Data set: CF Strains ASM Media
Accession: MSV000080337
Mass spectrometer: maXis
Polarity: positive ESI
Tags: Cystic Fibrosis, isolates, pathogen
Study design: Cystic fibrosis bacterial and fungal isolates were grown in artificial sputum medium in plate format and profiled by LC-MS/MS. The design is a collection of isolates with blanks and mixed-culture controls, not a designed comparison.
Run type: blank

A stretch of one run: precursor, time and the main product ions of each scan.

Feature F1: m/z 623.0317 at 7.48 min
m/z	height [%]
99.0835	30.19
204.9771	30.94
248.9253	32.83
294.8815	26.02
331.9587	44.91
362.6829	29.05
411.9758	33.22
415.9747	27.91
455.9862	46.03
475.9862	32.06
477.9909	43.75
540.0042	87.89
558.0170	39.24
623.0328	100.00

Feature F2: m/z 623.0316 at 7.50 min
m/z	height [%]
97.1030	24.90
225.1562	27.76
230.9284	28.47
309.9523	22.42
375.9728	29.88
393.9717	25.61
415.9621	32.38
475.9932	45.52
477.9931	40.56
540.0068	72.92
541.0178	31.66
542.0077	23.12
558.0137	32.73
623.0360	100.00

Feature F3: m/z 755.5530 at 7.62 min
m/z	height [%]
86.0964	15.49
91.0328	12.67
124.9961	12.07
146.9788	14.28
147.1138	12.27
184.0733	100.00
201.1220	11.87
231.0789	15.30
285.1599	14.49
286.1375	14.89
407.2198	11.87
504.6170	15.70
578.8834	11.87
627.0905	11.87

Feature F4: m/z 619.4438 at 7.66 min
m/z	height [%]
140.9001	22.46
290.0039	25.37
291.9367	21.74
295.2371	23.91
331.9612	20.65
343.1584	22.11
393.9715	21.02
455.9847	23.55
475.9891	37.33
477.9892	21.74
540.0078	100.00
541.0088	21.37
555.1513	23.91
558.0189	34.42

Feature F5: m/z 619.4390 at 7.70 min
m/z	height [%]
264.2784	32.84
270.9739	32.84
331.9540	29.86
353.9559	39.79
393.9822	39.31
415.9723	40.31
475.9894	35.82
476.0442	26.86
477.7850	39.31
478.9676	27.37
540.0062	90.04
558.0147	56.20
573.3011	30.83
619.4412	100.00

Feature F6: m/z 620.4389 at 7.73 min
m/z	height [%]
289.9431	27.17
331.0131	24.15
371.1631	24.15
373.9717	21.51
393.9803	41.50
455.9887	51.71
475.9996	37.35
477.9904	21.89
494.0013	29.05
540.0092	100.00
540.9954	22.27
551.1729	27.17
558.0132	43.77
620.4412	47.92

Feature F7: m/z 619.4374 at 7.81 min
m/z	height [%]
146.0261	24.43
186.9695	32.45
269.9312	24.05
289.9329	23.67
324.1737	28.64
399.2089	25.20
414.0191	23.28
415.9781	26.34
455.9807	26.34
475.9879	27.49
478.0016	23.28
540.0074	100.00
558.0135	54.98
619.4344	72.51

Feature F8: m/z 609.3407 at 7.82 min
m/z	height [%]
131.0004	7.43
177.1326	7.31
224.8673	6.79
242.2812	6.54
311.2595	5.77
312.9838	6.41
321.2421	7.69
393.1160	7.31
399.2130	5.90
445.0024	6.54
458.9947	6.28
513.4704	6.79
598.6490	5.77
609.3410	100.00

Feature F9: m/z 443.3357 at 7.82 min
m/z	height [%]
87.0397	6.70
129.1075	8.86
131.0004	7.68
174.7990	14.56
179.1090	7.09
184.0779	10.04
315.1997	9.84
341.1840	7.28
364.2336	11.81
384.1891	8.47
391.1754	8.07
411.1364	9.64
412.1648	6.70
443.3362	100.00

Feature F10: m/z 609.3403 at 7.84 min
m/z	height [%]
136.0373	7.12
164.9266	7.12
260.8416	8.28
263.1665	7.70
264.1621	9.30
264.2849	7.12
265.1646	8.14
274.1178	8.28
288.8305	6.98
353.2699	7.27
366.1099	7.85
374.2216	7.12
460.9770	8.87
609.3405	100.00

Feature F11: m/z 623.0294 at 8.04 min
m/z	height [%]
191.9599	19.00
289.9360	17.51
290.9273	24.33
310.0328	18.69
391.9733	23.44
392.0088	17.80
415.9733	24.63
456.0112	17.80
476.0008	34.71
533.9393	16.91
540.0067	64.97
558.0159	50.16
559.0152	19.00
623.0304	100.00

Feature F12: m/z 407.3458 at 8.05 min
m/z	height [%]
125.0026	12.50
127.9108	10.27
142.9436	15.41
149.1313	10.49
163.1570	14.28
164.9382	13.17
184.0720	100.00
185.0780	14.51
203.1837	12.27
204.9175	13.17
264.2706	19.86
349.2794	10.49
353.3667	10.49
405.3243	11.16

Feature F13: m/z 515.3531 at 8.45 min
m/z	height [%]
112.1096	12.13
162.0922	10.93
184.0803	12.13
185.0795	12.72
205.1195	10.53
222.8771	10.93
253.1235	11.13
269.2355	11.33
271.8512	12.93
274.2721	12.32
283.2627	10.53
287.1434	12.52
375.2715	12.72
515.3533	100.00

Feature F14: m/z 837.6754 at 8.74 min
m/z	height [%]
184.0739	100.00
186.0765	15.54
189.9852	13.73
204.0907	14.87
306.9435	13.06
579.5510	12.39
614.6195	13.51
655.6330	15.09
663.2798	12.61
776.5974	13.06
777.5764	12.16
782.5476	13.29
794.6305	15.77
835.6647	18.47

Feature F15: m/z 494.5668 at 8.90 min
m/z	height [%]
48.0084	13.73
139.0259	11.04
162.0698	16.66
176.0707	11.94
184.0726	15.32
205.1199	12.61
219.1502	12.16
242.2874	8.11
342.9562	10.81
354.3246	12.39
472.1234	13.29
491.2266	9.01
491.5086	8.78
494.5651	100.00

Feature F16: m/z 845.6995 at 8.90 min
m/z	height [%]
109.0971	9.30
113.0062	10.03
124.9996	9.30
164.9497	10.61
184.0742	100.00
185.0691	14.39
242.2905	9.01
352.2823	8.28
575.5027	11.33
632.4186	9.74
661.6144	9.30
662.6065	8.72
786.5931	11.48
797.6537	8.00

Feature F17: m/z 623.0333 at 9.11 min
m/z	height [%]
177.8611	29.32
264.2643	45.71
265.2653	25.00
282.2775	26.73
336.9494	24.14
372.9503	28.02
475.2863	24.57
477.9914	63.35
494.0020	25.87
540.0076	100.00
545.3555	24.14
558.0169	31.47
621.4339	27.16
623.0339	93.13

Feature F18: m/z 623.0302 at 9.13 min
m/z	height [%]
105.9930	20.06
243.2785	18.29
258.9094	18.00
264.2695	30.97
265.2812	29.80
309.9528	20.06
333.9491	20.06
365.1788	26.84
413.9737	24.20
475.9912	31.27
477.9972	32.46
495.7747	19.18
540.0098	48.99
623.0306	100.00

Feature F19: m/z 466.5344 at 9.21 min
m/z	height [%]
95.0882	16.49
96.0911	10.10
133.0834	12.99
134.0345	10.93
183.1206	12.16
184.0724	9.48
184.8877	9.28
198.9575	9.69
242.2859	15.47
243.2752	10.52
286.2585	12.37
365.1747	10.93
428.7201	8.87
466.5344	100.00

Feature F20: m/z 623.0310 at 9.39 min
m/z	height [%]
168.0069	24.93
264.1977	18.83
264.2702	36.87
291.9368	23.34
297.1393	16.17
330.0157	17.24
349.9638	16.17
393.9722	18.57
413.9747	25.20
420.9360	16.71
475.9904	33.94
540.0070	55.68
621.3713	19.10
623.0325	100.00

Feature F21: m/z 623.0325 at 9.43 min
m/z	height [%]
265.2707	37.51
287.9478	25.81
331.9542	35.08
336.0266	27.82
411.9712	30.65
413.9951	26.21
477.9966	33.49
519.5059	27.42
540.0026	100.00
558.0109	44.35
620.3600	31.46
620.3929	35.48
621.3986	29.04
623.0408	86.31

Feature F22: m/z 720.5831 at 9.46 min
m/z	height [%]
95.0883	12.50
111.1203	15.71
123.1186	10.81
131.0345	12.84
166.0595	9.97
184.0746	100.00
185.0793	21.79
186.0791	10.81
380.0313	10.64
389.2394	11.49
577.5165	47.46
578.5151	38.53
579.5295	10.81
720.5747	16.55

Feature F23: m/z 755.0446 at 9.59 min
m/z	height [%]
117.0927	25.22
175.1325	28.96
177.8131	15.78
184.0744	100.00
185.0786	18.64
186.1280	44.95
215.1443	32.89
216.1510	14.70
233.1732	23.90
264.2643	15.14
291.2197	18.86
487.3219	15.14
617.5500	21.28
621.4289	16.66

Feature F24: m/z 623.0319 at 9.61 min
m/z	height [%]
111.0872	33.77
264.2650	52.00
269.8201	30.22
393.9637	34.67
412.0113	35.54
413.9907	52.90
415.9749	36.45
424.3318	30.67
455.9758	35.09
477.9841	31.55
540.0041	100.00
558.0254	61.78
574.3774	30.67
623.0333	86.67

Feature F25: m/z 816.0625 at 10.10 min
m/z	height [%]
153.8213	13.24
175.0250	10.36
175.1357	17.65
184.0738	100.00
186.1254	19.86
215.1379	22.24
264.1847	11.71
286.8105	11.04
302.2080	10.36
331.2555	16.30
430.7932	10.69
635.6196	12.73
673.6070	16.81
675.6249	11.71

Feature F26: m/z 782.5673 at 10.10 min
m/z	height [%]
87.0475	15.09
146.9820	20.91
161.0767	18.97
184.0739	100.00
253.0726	13.57
285.1331	14.66
441.2321	14.22
577.5161	35.57
599.5048	25.63
723.4877	21.98
725.5164	16.59
779.4988	14.66
780.5333	25.63
782.5599	53.22

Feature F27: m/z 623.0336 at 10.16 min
m/z	height [%]
264.2677	100.00
283.3232	31.05
284.8091	30.52
287.3120	32.63
314.1697	38.96
331.9574	32.10
396.1996	32.63
513.2746	35.79
540.0051	54.72
543.2859	32.63
603.5754	31.05
619.3593	51.58
620.3773	43.67
623.0315	92.09

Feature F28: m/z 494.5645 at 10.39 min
m/z	height [%]
87.0525	2.10
242.2869	2.17
243.2871	4.82
248.9001	2.17
253.0461	2.42
259.7987	1.98
270.3148	3.25
309.1013	3.12
314.8154	3.32
318.7874	2.90
351.7873	2.36
407.0865	2.10
409.3838	2.55
494.5645	100.00

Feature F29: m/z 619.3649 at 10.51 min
m/z	height [%]
95.0882	41.06
125.9936	41.06
264.2684	44.36
312.7163	45.04
336.2704	68.90
338.3367	41.06
475.9920	79.49
540.0091	55.62
553.4663	38.40
559.5146	67.53
560.5155	72.17
616.5814	49.66
617.3845	43.04
619.3622	100.00

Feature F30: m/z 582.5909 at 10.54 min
m/z	height [%]
102.0759	17.71
107.9685	10.77
138.9227	11.80
199.2016	10.94
281.2950	49.12
281.8798	11.80
282.2794	100.00
283.2846	16.32
284.2954	18.92
299.3091	22.74
470.3624	10.77
523.6231	12.84
536.5381	11.80
537.5287	10.59

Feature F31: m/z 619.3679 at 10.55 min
m/z	height [%]
135.9747	21.51
256.2677	25.90
264.2710	59.77
282.2812	20.72
288.9859	21.12
352.9673	22.71
362.2444	22.31
409.1756	21.51
477.9848	31.47
479.9818	20.72
540.0073	41.43
558.0214	34.25
616.5864	37.45
619.3677	100.00

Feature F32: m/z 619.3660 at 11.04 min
m/z	height [%]
99.9938	30.40
157.1651	34.30
184.8878	26.95
288.9487	26.95
413.9786	26.95
434.4356	30.40
451.1750	26.46
477.9908	50.00
528.5472	31.37
575.3495	27.44
616.5714	31.37
616.5900	26.95
617.5881	42.65
619.3742	100.00

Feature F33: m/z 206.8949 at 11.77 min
m/z	height [%]
80.9503	8.70
84.0466	7.71
109.0412	9.36
118.9720	8.37
120.0869	10.51
124.0879	20.52
148.0877	9.03
149.0624	11.16
150.0660	100.00
164.1080	8.37
166.0925	8.54
167.1009	9.69
176.1521	9.03
188.1262	7.88

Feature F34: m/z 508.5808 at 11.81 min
m/z	height [%]
123.1162	13.98
132.0808	12.52
148.9833	12.77
254.2856	14.94
256.2635	12.77
257.3027	12.52
268.3102	17.35
286.3122	26.98
371.1588	15.42
382.3672	16.63
393.7975	16.38
424.7859	12.52
492.5659	13.49
508.5787	100.00

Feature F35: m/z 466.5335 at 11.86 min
m/z	height [%]
85.1032	15.59
184.0695	10.58
184.8876	8.53
193.0852	9.28
203.0267	10.21
208.0681	8.53
229.1528	9.09
242.2498	8.91
328.1870	8.91
357.1545	10.02
429.2715	11.69
448.0849	8.72
464.4784	14.66
466.5351	100.00

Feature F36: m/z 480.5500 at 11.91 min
m/z	height [%]
80.9483	10.00
240.2641	8.70
254.9847	10.55
269.3036	10.93
270.3158	13.51
282.3163	15.73
284.2936	11.11
285.2869	9.26
355.9264	12.04
419.1949	9.44
421.1956	10.00
440.3125	8.52
464.5204	11.11
480.5434	100.00

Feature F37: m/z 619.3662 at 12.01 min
m/z	height [%]
80.9466	31.10
125.1002	26.66
183.0647	31.57
264.2680	23.56
283.9520	27.56
284.2971	25.34
286.9780	25.34
310.3123	33.33
494.5700	28.88
559.5236	29.32
573.3583	35.11
613.8783	29.79
617.4987	24.00
619.3635	100.00

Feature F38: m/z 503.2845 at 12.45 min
m/z	height [%]
80.9503	16.92
135.0028	16.92
153.1292	15.92
154.0876	18.41
184.8916	32.84
206.9057	15.17
333.1501	19.40
399.2337	17.66
457.2750	58.20
458.2767	37.06
467.0054	16.17
482.2662	16.17
501.3664	23.88
503.2821	100.00

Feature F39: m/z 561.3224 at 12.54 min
m/z	height [%]
90.9737	13.71
192.1109	13.00
256.2541	12.05
284.2918	12.77
310.3036	13.00
341.2635	12.52
387.1310	12.29
445.2439	13.00
493.2443	17.26
515.3144	21.28
541.0350	14.89
559.3808	100.00
559.5101	39.94
561.3246	66.41

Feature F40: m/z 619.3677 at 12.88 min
m/z	height [%]
110.9826	12.88
231.0440	13.56
264.2705	15.17
288.7397	13.56
324.9581	13.56
457.3017	15.86
515.3554	13.79
540.0137	14.03
558.0551	12.41
559.5494	14.94
616.5817	35.40
617.0616	14.48
617.5932	18.40
619.3698	100.00

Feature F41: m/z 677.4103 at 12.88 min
m/z	height [%]
115.0781	19.82
155.0592	18.37
165.9265	19.82
238.0303	18.95
354.8937	18.08
439.2016	20.41
495.2700	34.11
551.3259	100.00
552.3253	25.37
607.3912	27.12
663.4576	22.45
664.4672	27.12
674.6528	17.79
677.4066	87.74

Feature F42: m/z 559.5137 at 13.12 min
m/z	height [%]
90.9794	24.39
158.9665	14.42
186.9146	14.20
201.1049	13.31
219.9339	14.64
226.9550	15.52
282.8878	11.75
298.0231	15.30
349.2267	13.31
405.1714	12.87
484.2403	13.09
515.5293	13.31
556.5444	13.09
559.5160	100.00

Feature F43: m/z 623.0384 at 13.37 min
m/z	height [%]
103.0422	22.36
290.9287	18.06
351.9557	19.78
395.9782	17.48
401.0575	18.62
415.9710	18.62
424.7574	21.49
455.9983	18.06
477.9870	22.92
539.8627	21.49
540.0082	43.28
558.0139	25.79
620.4277	20.92
623.0295	100.00

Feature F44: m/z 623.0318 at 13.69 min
m/z	height [%]
289.9428	26.81
290.9268	18.85
332.0024	13.31
393.9721	17.38
396.9596	12.76
415.9701	16.46
455.9820	14.79
475.9991	16.27
477.9948	31.06
478.7366	13.49
540.0068	100.00
541.0039	22.75
558.0253	17.20
623.0317	77.67
